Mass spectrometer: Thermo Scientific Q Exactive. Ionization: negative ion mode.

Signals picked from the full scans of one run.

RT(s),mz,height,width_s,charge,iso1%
1026,428.940,1.3e5,6,-,-
1026,182.988,8.0e4,8,-,-
1026,283.023,5.9e4,6,-,-
1027,99.037,2.8e5,10,-,-
1027,263.958,2.5e5,11,-,-
1027,500.977,1.7e5,14,-,-
1027,416.899,1.6e5,7,-,-
1027,198.965,1.2e5,10,-,-
1027,358.953,1.1e5,8,-,-
1027,248.960,1.1e5,6,-,-
1027,540.969,1.1e5,10,-,-
1027,121.031,9.3e4,9,-,-
1027,580.848,8.7e4,4,-,-
1027,608.921,8.3e4,3,-,-
1027,588.891,7.3e4,4,-,-
1027,442.935,4.2e5,8,-,-
1027,101.981,3.5e5,6,-,-
1027,490.915,2.7e5,6,-,-
1027,408.912,2.6e5,8,-,-
1027,239.997,2.3e5,13,-,-
1027,482.927,2.0e5,8,-,-
1027,279.990,1.6e5,12,-,-
1027,452.902,1.5e5,5,-,-
1027,247.107,1.3e5,7,-,-
1027,82.003,1.3e5,6,-,-
1027,402.916,1.1e5,11,-,-
1027,304.946,1.1e5,7,-,-
1027,164.978,8.7e4,13,-,-
1027,427.956,8.3e4,7,-,-
1028,304.940,3.7e5,17,-,-
1028,376.906,3.7e5,10,-,-
1028,524.938,3.5e5,11,-,-
1028,109.041,2.7e5,2,-,-
1028,592.946,1.9e5,10,-,-
1028,548.899,1.7e5,7,-,-
1028,95.025,1.6e5,53,-,-
1028,91.030,1.6e5,7,-,-
1028,564.931,1.6e5,6,-,-
1028,145.051,1.1e5,7,-,-
1028,646.934,1.1e5,8,-,-
1028,544.941,7.5e4,8,-,-
1028,556.887,1.9e5,9,-,-
1028,232.979,1.8e5,6,-,-
1028,232.925,1.5e5,5,-,-
1028,630.902,1.4e5,7,-,-
1028,329.980,1.3e5,14,-,-
1028,306.919,1.1e5,6,-,-
1028,616.908,1.1e5,4,-,-
1028,177.983,9.9e4,11,-,-
1028,467.957,9.3e4,7,-,-
1028,141.124,8.8e4,5,-,-
1028,235.953,7.5e4,4,-,-
1029,213.086,2.2e5,18,-,-
1029,462.938,2.2e5,12,-,-
1029,638.890,2.0e5,6,-,-
1029,246.857,1.7e5,11,-,-
1029,280.969,1.3e5,11,-,-
1029,354.925,1.1e5,8,-,-
1029,173.957,9.6e4,8,-,-
1029,288.978,7.6e4,3,-,-
1029,780.914,7.4e4,4,-,-
1029,196.994,4.1e5,7,-,-
1029,568.985,3.2e5,7,-,-
1029,674.950,2.9e5,13,-,-
1029,572.918,2.4e5,8,-,-
1029,130.060,2.3e5,26,-,-
1029,510.943,2.2e5,6,-,-
1029,330.964,2.0e5,10,-,-
1029,436.928,1.9e5,10,-,-
1029,564.874,1.5e5,8,-,-
1029,534.904,1.5e5,6,-,-
1029,580.905,1.4e5,10,-,-
1029,128.045,8.3e4,6,-,-
1030,540.913,3.2e5,13,-,-
1030,712.906,1.2e5,5,-,-
1030,720.893,1.2e5,8,-,-
1030,141.194,1.2e5,6,-,-
1031,232.965,2.0e5,14,-,-
1031,518.931,1.8e5,7,-,-
1031,444.991,1.2e5,8,-,-
1031,484.919,1.2e5,6,-,-
1031,495.917,1.1e5,4,-,-
1031,119.035,2.7e5,217,-,-
1031,299.006,1.1e5,10,-,-
1032,458.910,3.1e5,12,-,-
1032,287.977,2.9e5,15,-,-
1032,532.954,2.2e5,10,-,-
1032,654.921,2.2e5,10,-,-
1032,314.969,1.6e5,12,-,-
1032,365.964,1.1e5,8,-,-
1032,141.055,9.4e4,8,-,-
1032,209.999,9.0e4,3,-,-
1032,140.839,8.3e4,4,-,-
1032,322.000,3.8e5,16,-,-
1032,142.073,2.5e5,6,-,-
1032,322.995,2.5e5,15,-,-
1032,181.086,2.3e5,11,-,-
1032,491.953,2.0e5,6,-,-
1032,140.981,1.2e5,8,-,-
1032,369.972,1.1e5,11,-,-
1032,74.024,1.0e5,5,-,-
1033,305.191,3.6e5,6,-,-
1033,606.941,3.4e5,12,-,-
1033,606.999,2.3e5,10,-,-
1033,533.986,2.2e5,8,-,-
1033,387.267,2.0e5,6,-,-
1033,101.010,1.8e5,11,-,-
1033,646.877,1.6e5,7,-,-
1033,451.975,1.5e5,8,-,-
1033,736.925,1.5e5,6,-,-
1033,263.147,1.5e5,6,-,-
1033,345.218,1.5e5,6,-,-
1033,728.880,1.3e5,8,-,-
1033,426.736,9.5e4,3,-,-
1033,696.932,4.2e5,12,-,-
1033,442.964,2.7e5,4,-,-
1033,412.967,2.4e5,23,-,-
1033,443.996,2.0e5,12,-,-
1033,600.934,1.9e5,5,-,-
1033,802.896,1.5e5,3,-,-
1033,818.927,1.4e5,4,-,-
1033,533.977,1.0e5,8,-,-
1033,900.928,1.0e5,6,-,-
1033,265.075,5.5e4,3,-,-
1034,98.975,3.0e5,11,-,-
1034,512.958,2.7e5,9,-,-
1034,565.940,2.1e5,15,-,-
1034,120.020,1.9e5,8,-,-
1034,591.971,1.9e5,9,-,-
1034,264.008,1.5e5,13,-,-
1034,370.981,1.5e5,5,-,-
1034,484.467,1.3e5,5,-,-
1034,577.921,1.1e5,4,-,-
1034,227.005,2.0e5,11,-,-
1034,435.952,1.8e5,14,-,-
1034,652.437,1.2e5,4,-,-
1035,662.908,1.9e5,8,-,-
1035,509.967,1.9e5,14,-,-
1035,755.976,1.3e5,6,-,-
1036,140.991,3.4e5,8,-,-
1036,155.032,1.5e5,8,-,-
1036,171.027,1.4e5,16,-,-
1036,233.154,1.3e5,7,-,-
1036,712.963,3.7e5,14,-,-
1036,553.959,3.2e5,21,-,-
1036,404.998,2.4e5,14,-,-
1036,756.953,2.1e5,4,-,-
1036,650.988,1.8e5,8,-,-
1036,585.937,1.6e5,6,-,-
1036,247.105,1.5e5,5,-,-
1036,221.031,1.5e5,4,-,-
1036,823.984,6.6e4,2,-,-
1037,778.935,2.7e5,15,-,-
1037,493.985,2.5e5,23,-,-
1037,558.454,2.5e5,9,-,-
1037,860.938,2.3e5,15,-,-
1037,487.931,1.6e5,4,-,-
1037,140.799,1.5e5,7,-,-
1037,329.175,1.4e5,10,-,-
1037,782.958,1.3e5,3,-,-
1037,577.949,3.9e5,15,1,32
1037,573.956,3.0e5,6,-,-
1037,729.946,2.6e5,5,-,-
1037,210.000,1.7e5,3,-,-
1037,151.061,1.6e5,7,-,-
1037,138.988,1.5e5,11,-,-
1038,692.939,3.9e5,15,-,-
1038,688.945,3.3e5,13,-,-
1038,120.016,3.0e5,13,-,-
1038,99.038,2.9e5,20,-,-
1038,536.948,2.9e5,15,-,-
1038,263.148,2.6e5,15,-,-
1038,734.440,2.4e5,4,-,-
1038,655.959,2.4e5,13,-,-
1038,112.052,2.3e5,30,-,-
1038,574.950,2.3e5,3,-,-
1038,422.968,2.3e5,8,-,-
1038,245.997,2.1e5,8,-,-
1038,811.949,1.5e5,4,-,-
1038,137.028,1.2e5,9,-,-
1038,143.075,1.1e5,2,-,-
1038,330.989,2.8e5,24,-,-
1038,647.943,2.3e5,12,-,-
1038,121.014,2.2e5,8,-,-
1038,180.038,2.0e5,10,-,-
1038,533.950,1.8e5,3,-,-
1038,582.968,1.7e5,6,-,-
1038,826.914,1.7e5,7,-,-
1038,592.976,1.4e5,4,-,-
1039,599.958,4.1e5,13,-,-
1039,475.950,4.0e5,16,-,-
1039,676.965,3.9e5,6,-,-
1039,411.983,3.1e5,19,-,-
1039,610.936,2.7e5,9,-,-
1039,682.938,1.8e5,7,-,-
1039,942.940,1.7e5,7,-,-
1039,283.961,1.7e5,4,-,-
1040,468.946,4.3e5,30,-,-
1040,569.934,3.1e5,12,-,-
1040,262.876,3.0e5,22,-,-
